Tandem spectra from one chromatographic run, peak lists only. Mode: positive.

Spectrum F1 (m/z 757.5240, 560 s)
{757.523, 100}; {447.296, 11}; {117.095, 10}; {389.254, 10}; {505.338, 9}; {563.378, 9}; {175.136, 9}; {621.420, 9}; {679.462, 7}; {737.505, 6}; {186.128, 5}; {233.179, 5}; {99.085, 4}; {157.126, 4}; {157.108, 4}; {331.210, 3}; {313.203, 3}; {622.425, 3}; {371.245, 3}; {115.079, 3}; {467.312, 3}; {680.466, 3}

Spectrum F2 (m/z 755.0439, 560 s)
{117.095, 100}; {175.137, 99}; {447.295, 85}; {505.337, 78}; {563.379, 74}; {389.254, 73}; {621.421, 72}; {233.178, 58}; {679.459, 56}; {186.127, 43}; {157.127, 39}; {157.108, 37}; {115.080, 35}; {99.085, 34}; {737.507, 34}; {506.343, 33}; {313.203, 32}; {331.213, 32}; {680.470, 31}; {751.819, 30}; {87.049, 25}; {108.090, 24}

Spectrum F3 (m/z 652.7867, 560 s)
{650.100, 100}; {649.763, 96}; {649.432, 88}; {117.096, 70}; {175.138, 64}; {133.090, 52}; {389.250, 38}; {447.292, 38}; {449.276, 34}; {621.409, 34}; {650.432, 30}; {157.124, 27}; {419.263, 25}; {87.048, 25}; {433.284, 23}; {115.081, 23}; {405.247, 23}; {609.392, 22}; {177.118, 22}; {233.180, 21}; {593.385, 21}; {89.063, 20}

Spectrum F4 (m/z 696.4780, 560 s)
{693.120, 100}; {693.457, 91}; {692.782, 47}; {693.791, 45}; {117.095, 44}; {505.334, 30}; {447.298, 22}; {175.137, 20}; {563.380, 20}; {99.085, 20}; {621.423, 19}; {694.117, 18}; {389.254, 17}; {133.089, 16}; {157.126, 15}; {679.463, 15}; {696.474, 15}; {166.093, 13}; {233.179, 12}; {89.065, 12}; {87.048, 12}; {481.268, 12}

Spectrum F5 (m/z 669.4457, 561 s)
{669.445, 100}; {117.095, 16}; {505.335, 11}; {447.294, 11}; {389.252, 9}; {175.137, 8}; {621.419, 8}; {87.049, 7}; {563.379, 7}; {133.092, 7}; {233.179, 6}; {440.267, 6}; {313.203, 5}; {331.212, 5}; {625.382, 5}; {89.064, 5}; {99.085, 4}; {157.127, 4}; {115.079, 4}; {469.290, 4}; {498.311, 4}; {349.189, 4}

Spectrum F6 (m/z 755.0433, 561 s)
{117.095, 100}; {175.137, 82}; {447.295, 75}; {505.337, 73}; {563.380, 64}; {389.253, 56}; {621.420, 56}; {679.463, 41}; {233.176, 40}; {115.079, 31}; {186.128, 30}; {737.506, 30}; {157.126, 28}; {506.340, 23}; {157.106, 23}; {331.211, 23}; {680.465, 22}; {108.090, 19}; {87.049, 19}; {564.380, 19}; {313.203, 19}; {448.300, 18}

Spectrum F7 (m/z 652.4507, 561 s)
{117.095, 100}; {649.430, 94}; {505.333, 86}; {447.293, 85}; {649.762, 85}; {563.375, 66}; {649.089, 60}; {175.138, 60}; {389.254, 55}; {650.095, 55}; {133.090, 53}; {621.426, 52}; {115.079, 44}; {313.200, 43}; {477.306, 41}; {157.126, 40}; {177.117, 40}; {650.419, 37}; {349.190, 36}; {639.398, 35}; {87.048, 34}; {371.242, 29}

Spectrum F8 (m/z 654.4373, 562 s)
{654.436, 100}; {117.095, 9}; {505.333, 8}; {447.292, 7}; {389.248, 7}; {133.090, 6}; {651.424, 6}; {621.411, 6}; {563.376, 5}; {157.126, 4}; {99.086, 4}; {87.048, 4}; {175.134, 4}; {407.230, 4}; {177.117, 4}; {233.176, 3}; {418.255, 3}; {371.241, 3}; {144.081, 3}; {523.308, 3}; {639.392, 3}; {506.338, 3}

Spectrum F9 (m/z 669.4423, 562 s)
{669.444, 100}; {447.295, 16}; {117.095, 15}; {505.336, 10}; {563.377, 9}; {175.136, 9}; {389.254, 9}; {621.422, 8}; {393.210, 7}; {133.090, 6}; {99.084, 6}; {448.298, 6}; {411.251, 5}; {469.292, 5}; {313.201, 5}; {233.178, 5}; {115.079, 5}; {87.048, 5}; {440.274, 5}; {498.315, 5}; {527.332, 5}; {144.081, 4}

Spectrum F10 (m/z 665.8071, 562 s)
{663.435, 100}; {663.766, 88}; {664.100, 60}; {117.095, 32}; {447.295, 30}; {663.199, 27}; {389.252, 25}; {175.137, 25}; {563.376, 22}; {621.420, 20}; {505.337, 20}; {393.215, 18}; {469.291, 18}; {87.049, 17}; {498.313, 16}; {233.177, 15}; {115.080, 15}; {157.124, 15}; {133.089, 14}; {440.272, 13}; {313.200, 12}; {177.115, 12}

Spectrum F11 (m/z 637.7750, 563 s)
{117.096, 100}; {634.752, 75}; {635.088, 68}; {635.669, 63}; {635.418, 59}; {505.336, 55}; {389.252, 54}; {447.296, 48}; {635.910, 37}; {621.419, 37}; {563.378, 35}; {99.085, 34}; {177.116, 33}; {175.137, 33}; {89.064, 31}; {133.090, 30}; {477.305, 29}; {595.370, 27}; {115.079, 27}; {635.755, 24}; {425.265, 23}; {636.159, 21}

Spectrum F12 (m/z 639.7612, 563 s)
{639.760, 100}; {117.095, 10}; {637.430, 8}; {505.338, 8}; {447.294, 8}; {133.090, 7}; {637.681, 7}; {389.253, 6}; {175.137, 6}; {233.177, 5}; {637.935, 5}; {621.421, 5}; {563.377, 5}; {87.048, 4}; {313.201, 4}; {99.085, 4}; {636.740, 4}; {454.288, 4}; {305.159, 4}; {433.278, 4}; {157.126, 4}; {375.238, 4}

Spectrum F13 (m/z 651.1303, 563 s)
{649.427, 100}; {649.091, 99}; {648.758, 98}; {447.290, 78}; {117.095, 63}; {505.332, 53}; {175.135, 48}; {389.250, 45}; {621.418, 41}; {563.380, 40}; {349.184, 30}; {639.396, 26}; {648.686, 25}; {115.079, 25}; {99.084, 24}; {648.431, 24}; {233.178, 24}; {407.227, 24}; {581.353, 22}; {371.241, 22}; {313.200, 21}; {465.273, 20}

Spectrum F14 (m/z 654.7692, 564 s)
{654.770, 100}; {505.335, 16}; {447.289, 16}; {389.253, 14}; {117.095, 12}; {621.417, 11}; {175.136, 10}; {563.375, 10}; {639.387, 8}; {476.300, 8}; {157.126, 7}; {331.208, 7}; {418.260, 6}; {99.084, 6}; {133.090, 6}; {622.421, 5}; {313.205, 5}; {186.127, 5}; {349.183, 5}; {371.243, 5}; {448.294, 4}; {523.310, 4}

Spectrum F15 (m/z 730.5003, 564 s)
{727.477, 100}; {728.495, 98}; {117.095, 76}; {727.140, 68}; {729.000, 63}; {727.813, 48}; {175.137, 45}; {99.085, 41}; {726.804, 37}; {133.089, 34}; {177.116, 31}; {115.079, 30}; {728.150, 28}; {233.178, 27}; {157.125, 23}; {89.063, 22}; {389.251, 22}; {144.082, 19}; {581.353, 19}; {505.333, 18}; {725.470, 18}; {727.997, 18}

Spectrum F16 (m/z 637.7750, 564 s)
{117.095, 100}; {447.297, 94}; {635.416, 93}; {505.338, 86}; {389.252, 83}; {634.755, 73}; {634.422, 72}; {563.380, 66}; {175.137, 64}; {621.417, 57}; {635.665, 54}; {115.079, 49}; {635.088, 48}; {635.911, 47}; {99.085, 46}; {421.241, 40}; {157.126, 40}; {133.090, 38}; {425.263, 38}; {331.213, 36}; {313.202, 36}; {595.368, 35}

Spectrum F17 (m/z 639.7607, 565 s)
{639.760, 100}; {389.253, 12}; {447.293, 11}; {117.095, 9}; {505.337, 9}; {621.418, 8}; {563.378, 7}; {637.427, 7}; {454.283, 6}; {175.136, 5}; {637.683, 5}; {541.353, 5}; {483.307, 5}; {313.202, 5}; {331.210, 5}; {363.201, 4}; {637.931, 4}; {433.275, 4}; {157.110, 4}; {421.242, 4}; {537.324, 4}; {99.085, 4}

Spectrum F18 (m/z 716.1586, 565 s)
{117.094, 100}; {713.139, 91}; {712.803, 88}; {175.137, 82}; {99.085, 71}; {177.116, 68}; {133.090, 68}; {713.469, 64}; {712.466, 64}; {157.126, 58}; {87.049, 47}; {115.080, 47}; {89.063, 41}; {233.177, 41}; {681.440, 38}; {144.081, 37}; {405.252, 34}; {695.458, 31}; {551.337, 27}; {563.367, 27}; {419.263, 27}; {535.348, 26}

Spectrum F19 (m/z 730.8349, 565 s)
{727.480, 100}; {117.096, 61}; {728.496, 55}; {727.140, 50}; {727.811, 50}; {175.137, 45}; {133.089, 38}; {729.001, 36}; {99.085, 35}; {728.145, 31}; {177.116, 28}; {233.179, 27}; {115.079, 27}; {447.293, 26}; {87.049, 24}; {621.423, 23}; {144.080, 22}; {389.245, 21}; {157.126, 21}; {505.328, 20}; {89.064, 17}; {491.312, 16}

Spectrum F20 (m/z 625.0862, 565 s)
{625.084, 100}; {447.293, 10}; {505.337, 9}; {117.095, 8}; {389.254, 7}; {563.379, 6}; {133.091, 5}; {313.198, 5}; {435.260, 4}; {175.138, 4}; {551.338, 4}; {377.217, 4}; {621.419, 4}; {622.042, 4}; {380.248, 4}; {622.395, 3}; {623.395, 3}; {490.313, 3}; {233.176, 3}; {331.210, 3}; {433.279, 3}; {609.384, 3}

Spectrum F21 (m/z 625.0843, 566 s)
{625.084, 100}; {447.295, 10}; {117.094, 8}; {389.254, 7}; {505.334, 7}; {609.382, 5}; {175.136, 5}; {621.421, 5}; {563.378, 5}; {622.413, 4}; {377.215, 4}; {432.274, 4}; {115.080, 4}; {622.034, 4}; {403.252, 4}; {87.048, 4}; {331.211, 3}; {435.261, 3}; {461.291, 3}; {551.341, 3}; {493.301, 3}; {157.127, 3}

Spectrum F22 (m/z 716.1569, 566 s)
{712.801, 100}; {117.095, 97}; {713.134, 86}; {133.090, 73}; {175.137, 71}; {712.469, 58}; {157.125, 55}; {713.466, 54}; {177.116, 44}; {505.336, 42}; {99.084, 42}; {389.254, 39}; {233.178, 38}; {447.291, 37}; {563.375, 37}; {115.080, 36}; {349.181, 32}; {621.415, 29}; {89.064, 28}; {433.277, 27}; {535.343, 27}; {87.048, 25}

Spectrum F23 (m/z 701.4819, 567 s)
{698.455, 100}; {698.956, 49}; {699.459, 33}; {117.095, 21}; {698.125, 21}; {698.795, 21}; {175.136, 17}; {133.089, 13}; {157.125, 12}; {99.085, 12}; {699.958, 10}; {115.079, 8}; {233.178, 8}; {505.329, 8}; {675.452, 8}; {447.290, 7}; {89.064, 7}; {477.306, 6}; {695.451, 6}; {419.264, 6}; {699.132, 6}; {637.404, 6}

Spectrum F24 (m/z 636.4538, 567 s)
{634.416, 100}; {634.081, 86}; {634.750, 62}; {447.296, 38}; {389.253, 35}; {505.331, 28}; {117.095, 27}; {563.378, 26}; {175.137, 19}; {621.420, 16}; {133.089, 14}; {331.212, 14}; {371.241, 13}; {87.048, 12}; {396.243, 12}; {537.322, 12}; {157.126, 12}; {363.200, 12}; {233.178, 11}; {313.200, 11}; {610.408, 11}; {99.084, 10}

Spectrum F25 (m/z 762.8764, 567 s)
{117.094, 100}; {447.294, 95}; {467.311, 86}; {679.461, 78}; {175.137, 75}; {737.501, 73}; {409.269, 72}; {496.331, 69}; {438.289, 67}; {505.334, 67}; {525.351, 65}; {563.377, 63}; {621.415, 58}; {389.253, 57}; {233.178, 52}; {157.125, 43}; {554.376, 42}; {583.393, 41}; {186.126, 36}; {438.790, 36}; {738.502, 36}; {380.249, 36}

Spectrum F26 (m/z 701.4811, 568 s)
{698.455, 100}; {698.953, 60}; {699.455, 33}; {117.094, 27}; {133.089, 19}; {698.127, 19}; {175.136, 17}; {447.294, 15}; {699.960, 15}; {698.796, 13}; {505.330, 13}; {144.081, 11}; {157.126, 10}; {233.179, 10}; {87.049, 10}; {679.464, 9}; {563.374, 9}; {579.374, 9}; {621.421, 9}; {99.084, 9}; {491.311, 8}; {389.248, 8}

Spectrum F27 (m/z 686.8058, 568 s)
{683.788, 100}; {683.449, 65}; {684.120, 65}; {685.212, 54}; {117.095, 53}; {175.136, 40}; {684.458, 35}; {684.960, 33}; {133.090, 31}; {99.085, 28}; {115.079, 26}; {157.126, 24}; {447.291, 23}; {389.250, 22}; {177.116, 19}; {521.334, 17}; {593.389, 17}; {505.337, 17}; {361.224, 17}; {679.453, 17}; {623.396, 17}; {621.417, 17}

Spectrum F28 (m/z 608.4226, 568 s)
{447.295, 100}; {389.253, 91}; {505.335, 88}; {175.137, 84}; {605.737, 78}; {117.095, 76}; {605.403, 74}; {563.380, 66}; {439.280, 61}; {391.236, 50}; {331.210, 44}; {233.178, 44}; {605.062, 44}; {507.322, 42}; {565.359, 40}; {333.193, 39}; {89.063, 38}; {313.201, 37}; {448.300, 36}; {157.126, 35}; {468.301, 33}; {133.090, 32}

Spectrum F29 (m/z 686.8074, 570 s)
{683.448, 100}; {685.213, 100}; {117.095, 92}; {683.785, 77}; {175.137, 63}; {684.962, 61}; {684.121, 57}; {505.334, 55}; {447.293, 51}; {133.089, 43}; {563.379, 41}; {99.084, 37}; {389.249, 36}; {621.419, 35}; {233.178, 31}; {679.463, 30}; {684.453, 30}; {177.117, 30}; {157.127, 29}; {393.209, 28}; {683.114, 27}; {89.063, 26}

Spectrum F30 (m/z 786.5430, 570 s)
{786.542, 100}; {447.295, 9}; {505.336, 8}; {563.378, 8}; {117.095, 7}; {621.418, 7}; {389.252, 6}; {679.458, 6}; {175.136, 6}; {737.503, 4}; {186.127, 4}; {157.108, 3}; {233.178, 3}; {157.125, 3}; {331.212, 3}; {564.381, 3}; {506.342, 2}; {99.085, 2}; {680.464, 2}; {313.201, 2}; {215.151, 2}; {448.298, 2}

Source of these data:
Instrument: impact
Sample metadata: run type: pooled QC; method: LC-MS C18 positive ESI, maXis Impact
MassIVE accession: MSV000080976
